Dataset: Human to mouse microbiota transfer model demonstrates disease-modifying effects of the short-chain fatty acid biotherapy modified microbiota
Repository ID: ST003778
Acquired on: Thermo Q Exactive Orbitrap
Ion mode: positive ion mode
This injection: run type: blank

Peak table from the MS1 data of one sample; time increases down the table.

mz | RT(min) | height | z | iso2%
300.7066 | 20.29 | 1.7e5 | - | -
340.3156 | 20.29 | 1.3e5 | - | -
145.0975 | 20.29 | 1.1e5 | - | -
362.2415 | 20.29 | 1.1e5 | - | -
300.9048 | 20.29 | 8.8e4 | - | -
302.8992 | 20.33 | 1.1e5 | - | -
261.9465 | 20.33 | 9.3e4 | - | -
122.9701 | 20.33 | 8.5e4 | - | -
212.1350 | 20.35 | 1.2e5 | - | -
204.0875 | 20.37 | 1.1e5 | - | -
434.8133 | 20.37 | 1.0e5 | - | -
453.2781 | 20.38 | 1.4e5 | - | -
129.0661 | 20.38 | 1.0e5 | - | -
102.1279 | 20.38 | 8.7e4 | - | -
111.0442 | 20.40 | 1.0e5 | - | -
218.1133 | 20.40 | 8.7e4 | - | -
246.2181 | 20.41 | 2.1e5 | - | -
174.1606 | 20.41 | 1.7e5 | - | -
190.1443 | 20.46 | 8.4e4 | - | -
160.1812 | 20.48 | 1.2e5 | - | -
238.1443 | 20.48 | 1.0e5 | - | -
302.5656 | 20.48 | 9.4e4 | - | -
226.1917 | 20.48 | 8.5e4 | - | -
175.1446 | 20.49 | 2.2e5 | - | -
212.1763 | 20.49 | 1.2e5 | - | -
158.0969 | 20.49 | 1.0e5 | - | -
270.8854 | 20.49 | 8.7e4 | - | -
262.1440 | 20.49 | 8.4e4 | - | -
166.1079 | 20.53 | 1.1e5 | - | -
159.0081 | 20.54 | 8.6e4 | - | -
188.9420 | 20.57 | 9.8e4 | - | -
350.2676 | 20.57 | 8.8e4 | - | -
395.2161 | 20.59 | 2.4e5 | 1 | -
340.1911 | 20.59 | 2.0e5 | 2 | -
88.0758 | 20.59 | 1.5e5 | - | -
136.0972 | 20.59 | 1.5e5 | - | -
340.3406 | 20.59 | 1.5e5 | - | -
340.2039 | 20.59 | 1.3e5 | - | -
158.6338 | 20.59 | 1.3e5 | - | -
293.1815 | 20.59 | 1.0e5 | - | -
212.0622 | 20.61 | 1.9e5 | - | -
326.8843 | 20.61 | 1.5e5 | - | -
212.1122 | 20.62 | 2.0e5 | - | -
235.1181 | 20.62 | 1.2e5 | - | -
164.1290 | 20.64 | 9.2e4 | - | -
340.3160 | 20.66 | 1.8e5 | 2 | -
212.1233 | 20.66 | 1.6e5 | - | -
212.0788 | 20.66 | 1.3e5 | - | -
340.7184 | 20.66 | 1.1e5 | - | -
253.0822 | 20.67 | 2.3e5 | - | -
166.0649 | 20.67 | 2.0e5 | - | -
236.9858 | 20.69 | 9.1e4 | - | -
104.1071 | 20.72 | 3.3e5 | - | -
212.0678 | 20.74 | 1.0e5 | - | -
256.2025 | 20.77 | 8.8e4 | - | -
212.1235 | 20.80 | 1.4e5 | - | -
148.0396 | 20.80 | 1.4e5 | - | -
300.9052 | 20.82 | 8.7e4 | - | -
359.2343 | 20.83 | 2.4e5 | - | -
434.8132 | 20.83 | 1.0e5 | - | -
299.7130 | 20.83 | 9.0e4 | - | -
476.3296 | 20.85 | 1.6e5 | - | -
284.1976 | 20.85 | 1.0e5 | - | -
359.7353 | 20.88 | 1.0e5 | - | -
215.1655 | 20.88 | 9.9e4 | - | -
318.2030 | 20.90 | 1.1e5 | - | -
103.1231 | 20.91 | 1.8e5 | - | -
89.1075 | 20.98 | 3.4e5 | - | -
100.1121 | 20.98 | 2.0e5 | - | -
251.1611 | 20.98 | 1.6e5 | - | -
339.8699 | 20.99 | 9.0e4 | - | -
143.0489 | 21.01 | 2.2e5 | - | -
340.2034 | 21.01 | 1.5e5 | - | -
212.1123 | 21.04 | 1.4e5 | - | -
118.0501 | 21.04 | 1.2e5 | - | -
405.8833 | 21.04 | 8.6e4 | - | -
264.9097 | 21.07 | 8.7e4 | - | -
340.1919 | 21.09 | 2.0e5 | - | -
257.9211 | 21.09 | 8.5e4 | - | -
152.1130 | 21.10 | 1.9e5 | - | -
213.1791 | 21.10 | 9.5e4 | - | -
309.1662 | 21.12 | 2.6e5 | - | -
157.1088 | 21.12 | 1.6e5 | - | -
313.0007 | 21.15 | 1.1e5 | - | -
340.3162 | 21.17 | 1.3e5 | - | -
212.1283 | 21.18 | 1.6e5 | - | -
127.0868 | 21.18 | 9.1e4 | - | -
182.1028 | 21.20 | 2.1e5 | - | -
140.0216 | 21.20 | 2.0e5 | - | -
147.1495 | 21.20 | 1.5e5 | - | -
453.2782 | 21.20 | 1.1e5 | - | -
94.0452 | 21.20 | 9.6e4 | - | -
92.0707 | 21.20 | 9.1e4 | - | -
273.2010 | 21.22 | 1.2e5 | - | -
200.1763 | 21.23 | 1.7e5 | - | -
212.1348 | 21.23 | 1.4e5 | - | -
246.1272 | 21.23 | 1.1e5 | - | -
212.1233 | 21.25 | 1.0e5 | - | -
340.3031 | 21.27 | 2.0e5 | - | -
142.0518 | 21.28 | 1.8e5 | - | -
359.7354 | 21.28 | 9.1e4 | - | -
287.2445 | 21.30 | 8.5e4 | - | -
98.9948 | 21.33 | 1.4e5 | - | -
340.2038 | 21.41 | 9.6e4 | - | -
209.6192 | 21.41 | 9.4e4 | - | -
142.1172 | 21.44 | 1.2e5 | - | -
133.0975 | 21.48 | 1.0e5 | - | -
263.9110 | 21.51 | 1.7e5 | - | -
303.1557 | 21.52 | 9.6e4 | - | -
212.1239 | 21.52 | 8.9e4 | - | -
225.0213 | 21.52 | 8.6e4 | - | -
154.9481 | 21.57 | 2.5e5 | - | -
171.9598 | 21.57 | 2.3e5 | - | -
156.6057 | 21.57 | 1.6e5 | - | -
240.9986 | 21.57 | 1.6e5 | - | -
164.1289 | 21.57 | 9.8e4 | - | -
155.9822 | 21.59 | 4.2e5 | - | -
197.0092 | 21.59 | 3.5e5 | - | -
195.9752 | 21.59 | 2.0e5 | - | -
319.1624 | 21.62 | 2.7e5 | - | -
328.9781 | 21.62 | 8.9e4 | - | -
181.0314 | 21.65 | 1.3e5 | - | -
230.1868 | 21.72 | 1.7e5 | - | -
340.3032 | 21.72 | 1.2e5 | - | -
340.1934 | 21.72 | 8.4e4 | - | -
220.9201 | 21.75 | 3.5e5 | 1 | -
304.9378 | 21.76 | 2.1e5 | - | -
239.9647 | 21.78 | 1.7e5 | - | -
232.6527 | 21.80 | 1.5e5 | - | -
213.1711 | 21.81 | 1.1e5 | - | -
363.2069 | 21.83 | 1.0e5 | - | -
157.0289 | 21.88 | 3.1e5 | - | -
212.0789 | 21.89 | 1.7e5 | - | -
284.9886 | 21.89 | 1.2e5 | - | -
143.0112 | 21.93 | 1.2e5 | - | -
212.0616 | 21.94 | 1.5e5 | - | -
182.0242 | 21.96 | 3.3e5 | - | -
319.1493 | 21.96 | 9.5e4 | - | -
100.1118 | 21.99 | 1.5e5 | - | -
166.0512 | 22.02 | 1.0e5 | - | -
212.0679 | 22.05 | 1.1e5 | - | -
212.1288 | 22.09 | 2.1e5 | - | -
449.2185 | 22.10 | 9.4e4 | - | -
215.6736 | 22.12 | 9.1e4 | - | -
340.3030 | 22.15 | 8.7e4 | - | -
100.1119 | 22.17 | 1.6e5 | - | -
300.9662 | 22.17 | 8.7e4 | - | -
137.1037 | 22.22 | 2.6e5 | - | -
212.0562 | 22.36 | 1.2e5 | - | -
256.9762 | 22.43 | 8.8e4 | - | -
100.1118 | 22.45 | 1.2e5 | - | -
344.9558 | 22.45 | 8.6e4 | - | -
212.0560 | 22.53 | 9.3e4 | - | -
212.0613 | 22.54 | 2.5e5 | - | -
100.1119 | 22.62 | 1.6e5 | - | -
212.0679 | 22.64 | 1.4e5 | - | -
90.0915 | 22.69 | 2.1e5 | - | -
100.1118 | 22.74 | 1.2e5 | - | -
212.0789 | 22.90 | 2.3e5 | - | -
212.0565 | 22.93 | 1.4e5 | - | -
100.1120 | 22.98 | 1.3e5 | - | -
166.0512 | 23.23 | 1.2e5 | - | -
100.1121 | 23.26 | 1.2e5 | - | -
94.0453 | 23.28 | 1.0e5 | - | -
175.1195 | 23.33 | 2.0e5 | - | -
88.0756 | 23.42 | 1.4e5 | - | -
212.1751 | 23.42 | 1.3e5 | - | -
185.1106 | 23.49 | 1.4e5 | - | -
184.1242 | 23.50 | 4.3e5 | - | -
187.1324 | 23.50 | 8.8e4 | - | -
212.1770 | 23.52 | 1.1e5 | - | -
229.1180 | 23.54 | 1.1e5 | - | -
212.1123 | 23.55 | 2.4e5 | - | -
185.1414 | 23.57 | 1.0e5 | - | -
100.1120 | 23.60 | 9.6e4 | - | -
212.0147 | 23.65 | 1.1e5 | - | -
212.0514 | 23.65 | 8.9e4 | - | -
212.0623 | 23.70 | 2.8e5 | - | -
212.1345 | 23.72 | 2.5e5 | - | -
102.0341 | 23.73 | 3.9e5 | - | -
89.0711 | 23.73 | 2.8e5 | - | -
122.5474 | 23.73 | 2.0e5 | - | -
111.0394 | 23.73 | 1.6e5 | - | -
209.6195 | 23.73 | 1.0e5 | - | -
215.6737 | 23.73 | 9.5e4 | - | -
212.0564 | 23.76 | 2.3e5 | - | -
100.0758 | 23.80 | 3.1e5 | - | -
212.1122 | 23.83 | 2.5e5 | - | -
212.1289 | 24.03 | 3.7e5 | - | -
212.1360 | 24.17 | 2.4e5 | - | -
212.0096 | 24.24 | 9.3e4 | - | -
212.0570 | 24.29 | 3.2e5 | - | -
212.1286 | 24.29 | 2.8e5 | - | -
212.1763 | 24.30 | 1.4e5 | - | -
212.1122 | 24.37 | 3.1e5 | - | -
212.0506 | 24.46 | 9.7e4 | - | -
212.1770 | 24.55 | 1.2e5 | - | -
212.0618 | 24.58 | 3.9e5 | - | -
212.1124 | 24.64 | 3.2e5 | - | -
88.0756 | 24.64 | 1.6e5 | - | -
